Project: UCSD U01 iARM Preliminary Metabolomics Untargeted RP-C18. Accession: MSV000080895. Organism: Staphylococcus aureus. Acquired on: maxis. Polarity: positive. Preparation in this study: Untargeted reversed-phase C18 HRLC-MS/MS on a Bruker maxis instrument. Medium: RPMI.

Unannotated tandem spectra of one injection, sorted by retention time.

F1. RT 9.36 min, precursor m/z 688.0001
685.431(100)
686.440(88)
101.063(72)
626.940(71)
131.035(70)
504.706(69)
617.419(67)
90.978(66)
670.936(66)
158.125(65)
369.800(64)
193.903(63)
226.971(62)
133.063(59)
136.117(58)
348.097(58)
477.184(58)
685.754(58)
178.899(57)
115.075(56)
120.969(56)
190.903(56)

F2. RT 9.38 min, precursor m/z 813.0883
117.093(100)
175.136(61)
233.176(34)
795.539(28)
487.326(26)
786.033(24)
186.124(24)
785.517(23)
371.239(22)
255.159(22)
389.254(22)
603.413(19)
331.215(18)
313.198(17)
487.693(16)
128.837(16)
563.371(16)
408.301(16)
175.168(15)
429.284(15)
735.512(15)
146.111(14)

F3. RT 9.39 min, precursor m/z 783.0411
203.130(100)
87.046(93)
117.096(46)
175.135(32)
261.174(30)
200.125(26)
145.084(25)
341.193(25)
418.256(24)
763.015(24)
762.522(22)
457.281(21)
371.247(20)
704.327(20)
417.244(19)
233.177(19)
763.520(19)
735.685(17)
766.504(17)
720.499(16)
591.375(16)
229.143(16)

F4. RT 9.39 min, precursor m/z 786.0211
786.022(100)
341.196(10)
87.047(9)
261.171(7)
707.458(7)
762.518(6)
515.312(6)
319.212(5)
399.243(4)
763.019(4)
203.128(4)
145.088(4)
417.244(4)
88.051(4)
592.374(3)
784.046(3)
784.384(3)
765.495(3)
304.207(3)
624.974(3)
714.408(3)
136.112(3)

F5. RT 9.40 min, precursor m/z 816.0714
816.070(100)
117.091(15)
814.549(12)
233.176(12)
175.134(11)
157.107(10)
547.643(9)
371.245(9)
389.256(9)
313.199(8)
186.124(8)
215.148(7)
244.172(7)
184.893(6)
372.239(6)
445.719(6)
216.079(6)
561.381(5)
196.866(5)
479.980(5)
679.453(5)
326.210(5)

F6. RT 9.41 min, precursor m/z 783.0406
87.046(100)
203.129(43)
261.171(27)
117.094(26)
762.517(18)
200.124(18)
533.344(17)
475.291(17)
255.158(17)
763.513(16)
175.132(16)
765.506(16)
417.252(15)
631.405(14)
650.428(14)
763.008(14)
591.377(14)
145.089(13)
457.281(12)
632.414(12)
719.515(11)
88.049(9)

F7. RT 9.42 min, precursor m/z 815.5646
815.559(100)
117.091(11)
389.249(10)
255.164(9)
430.283(9)
273.183(8)
353.267(8)
429.285(8)
97.068(8)
204.126(8)
220.917(8)
234.221(8)
115.081(8)
118.094(8)
176.141(8)
215.153(8)
235.998(8)
709.461(8)
186.123(7)
487.320(7)
387.291(7)
234.178(7)

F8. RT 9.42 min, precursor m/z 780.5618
87.046(100)
203.130(69)
233.171(28)
117.093(28)
417.251(27)
204.135(25)
475.289(24)
261.167(22)
341.193(21)
175.135(19)
429.292(19)
176.134(17)
591.375(17)
319.220(16)
337.224(16)
649.414(16)
709.467(15)
431.092(15)
573.398(14)
778.524(14)
341.224(14)
394.255(14)

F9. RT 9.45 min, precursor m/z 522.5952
522.597(100)
190.900(11)
396.150(8)
191.891(7)
298.344(7)
457.277(7)
339.147(7)
198.876(7)
211.050(6)
241.115(6)
172.958(6)
407.270(6)
101.926(6)
279.790(6)
457.439(6)
254.921(6)
162.907(6)
448.398(6)
156.951(5)
189.092(5)
97.101(5)
218.079(5)

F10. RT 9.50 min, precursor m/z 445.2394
445.239(100)
184.886(21)
443.329(20)
341.193(17)
399.233(15)
176.067(11)
345.196(11)
231.063(10)
212.108(9)
107.968(9)
242.129(9)
125.022(9)
117.988(9)
193.041(9)
111.098(8)
242.848(8)
387.113(8)
183.056(8)
360.147(8)
401.246(8)
400.237(8)
225.044(8)

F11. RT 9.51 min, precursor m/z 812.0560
87.047(100)
203.127(66)
261.167(41)
145.087(30)
157.124(25)
341.191(24)
417.244(21)
765.488(21)
175.131(21)
233.174(19)
229.144(18)
255.156(18)
791.532(17)
88.048(17)
258.163(17)
359.202(15)
86.887(15)
320.210(14)
573.348(14)
176.143(14)
798.841(13)
708.472(13)

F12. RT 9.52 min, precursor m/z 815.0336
815.036(100)
87.046(24)
203.129(16)
145.086(13)
791.529(13)
200.121(13)
107.969(9)
813.084(9)
475.283(8)
400.239(8)
785.509(8)
206.892(7)
319.209(7)
515.301(7)
117.093(6)
457.274(6)
371.239(5)
563.174(5)
262.174(5)
649.413(5)
242.943(5)
115.083(5)

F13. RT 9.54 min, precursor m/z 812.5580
87.045(100)
175.132(83)
200.122(71)
117.092(70)
203.128(60)
291.213(57)
157.126(54)
145.088(48)
140.901(40)
475.288(40)
261.171(39)
341.194(38)
233.172(37)
204.131(36)
319.213(36)
417.251(31)
101.091(31)
229.144(30)
765.504(28)
99.080(28)
548.636(28)
473.286(27)

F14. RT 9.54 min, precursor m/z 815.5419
815.542(100)
203.130(26)
791.532(18)
475.284(17)
200.119(17)
87.046(15)
417.243(11)
101.095(11)
258.159(9)
81.032(8)
117.096(8)
708.452(8)
803.197(8)
201.123(8)
766.523(8)
205.081(7)
591.361(7)
261.174(7)
283.015(7)
341.194(7)
355.065(7)
282.002(7)

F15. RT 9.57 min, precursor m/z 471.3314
471.332(100)
184.891(19)
469.317(17)
404.177(13)
107.087(12)
273.946(12)
184.170(12)
107.961(12)
354.965(12)
168.047(11)
161.015(11)
142.899(11)
173.050(10)
176.062(10)
351.923(10)
133.088(10)
278.064(9)
150.149(9)
219.047(9)
209.101(9)
246.078(9)
426.330(9)

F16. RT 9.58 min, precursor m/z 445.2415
445.240(100)
443.337(37)
399.236(23)
149.024(18)
184.887(17)
107.966(16)
341.189(12)
82.957(11)
196.868(11)
399.275(11)
295.135(11)
214.132(11)
400.235(10)
332.899(10)
238.076(10)
353.229(10)
142.026(10)
401.344(10)
225.046(10)
331.208(10)
402.712(10)
268.095(9)

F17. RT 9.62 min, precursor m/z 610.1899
355.074(100)
285.013(71)
299.065(71)
239.096(68)
167.057(46)
356.075(42)
149.046(35)
357.070(25)
418.998(25)
286.012(25)
221.088(24)
240.096(22)
281.052(20)
225.045(19)
147.067(18)
300.064(17)
415.043(16)
344.980(13)
267.000(13)
303.021(13)
400.987(11)
359.026(11)

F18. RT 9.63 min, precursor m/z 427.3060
427.306(100)
90.978(13)
327.231(12)
372.769(10)
304.132(9)
366.326(9)
424.495(9)
371.171(9)
389.178(9)
215.144(9)
295.099(9)
381.269(9)
329.215(9)
138.905(9)
176.069(8)
255.936(7)
251.009(7)
241.013(7)
155.068(7)
184.894(6)
367.278(6)
376.729(6)

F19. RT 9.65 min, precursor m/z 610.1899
355.073(100)
239.097(42)
299.064(41)
285.013(40)
356.072(31)
167.056(23)
300.067(19)
221.087(17)
357.069(14)
419.002(13)
400.986(12)
281.052(11)
225.045(10)
149.048(10)
344.980(9)
267.002(9)
301.060(8)
286.017(7)
415.044(7)
287.009(6)
282.054(6)
373.086(6)

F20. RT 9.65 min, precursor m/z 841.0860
87.046(100)
200.120(70)
203.129(46)
533.339(34)
117.090(32)
341.196(27)
233.174(27)
145.090(24)
359.203(22)
175.136(21)
591.369(19)
88.049(18)
821.557(18)
89.049(18)
261.172(18)
81.035(17)
821.075(16)
444.990(16)
177.122(16)
317.055(16)
371.243(16)
589.358(16)

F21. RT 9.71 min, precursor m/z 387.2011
387.204(100)
341.194(45)
283.158(28)
385.223(19)
97.102(18)
211.145(18)
80.965(17)
266.075(16)
299.070(16)
385.260(16)
295.198(15)
184.889(14)
80.951(14)
169.924(14)
329.251(13)
143.962(12)
341.126(12)
213.035(12)
173.132(12)
221.095(12)
300.161(12)
258.944(11)

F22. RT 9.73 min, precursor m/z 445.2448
445.245(100)
399.235(22)
443.339(15)
442.387(12)
343.200(12)
125.030(12)
204.138(11)
132.983(11)
110.037(11)
277.151(10)
346.882(10)
278.102(10)
329.901(10)
143.033(9)
139.088(8)
160.061(8)
242.859(8)
284.819(8)
198.858(8)
213.006(8)
341.202(8)
371.254(8)

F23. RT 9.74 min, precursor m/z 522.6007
522.600(100)
502.329(13)
298.344(11)
383.204(10)
136.040(8)
153.077(8)
184.897(8)
501.322(8)
232.982(8)
82.948(7)
90.982(7)
198.864(7)
241.133(7)
158.971(7)
520.555(7)
162.016(7)
355.057(7)
268.998(6)
111.118(6)
502.284(6)
170.967(6)
235.127(6)

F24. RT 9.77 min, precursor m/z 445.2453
445.246(100)
399.243(32)
341.200(24)
443.334(20)
265.042(13)
95.089(12)
342.207(12)
443.448(12)
399.305(12)
275.126(11)
135.006(11)
443.257(11)
80.949(11)
143.085(11)
124.098(10)
302.895(10)
184.886(10)
239.014(10)
133.004(9)
281.844(9)
184.981(9)
443.418(9)

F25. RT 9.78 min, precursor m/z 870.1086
203.129(100)
87.048(71)
117.091(70)
175.137(58)
200.121(52)
233.177(49)
342.196(45)
258.164(44)
145.092(42)
319.215(40)
261.179(38)
190.908(32)
255.158(32)
649.417(31)
216.926(31)
101.095(30)
308.215(30)
531.849(30)
138.910(30)
171.105(29)
850.090(29)
223.888(28)

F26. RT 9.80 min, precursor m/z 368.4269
368.428(100)
324.335(15)
366.316(14)
191.098(11)
166.164(9)
222.985(9)
310.106(9)
152.112(9)
167.181(9)
213.941(9)
349.326(8)
309.277(8)
325.338(8)
140.072(8)
201.029(8)
184.167(8)
366.377(8)
325.259(8)
156.174(7)
184.889(7)
198.125(7)
300.058(7)

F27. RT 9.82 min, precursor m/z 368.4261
368.429(100)
324.334(17)
366.313(16)
114.133(13)
90.986(13)
265.129(12)
192.151(12)
184.897(12)
199.231(12)
157.105(12)
171.113(12)
179.874(11)
176.071(10)
309.175(10)
306.218(10)
183.188(9)
213.053(9)
324.363(9)
310.361(9)
123.103(8)
135.119(8)
339.348(8)

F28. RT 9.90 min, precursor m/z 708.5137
551.329(100)
607.392(85)
495.266(79)
663.454(64)
608.393(51)
552.332(42)
664.458(33)
496.270(30)
439.204(24)
609.398(12)
553.330(11)
551.397(9)
440.209(8)
497.280(8)
218.920(6)
80.950(5)
686.447(5)
705.465(4)
514.770(4)
206.888(4)
263.740(4)
675.140(4)

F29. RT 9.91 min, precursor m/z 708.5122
551.328(100)
607.391(93)
495.267(83)
663.455(76)
552.332(50)
608.394(44)
496.270(30)
664.459(27)
439.204(20)
440.206(13)
665.457(11)
609.397(10)
553.335(10)
497.264(8)
708.515(7)
705.456(5)
216.923(4)
663.554(3)
608.481(3)
221.140(3)
607.521(3)
215.145(3)
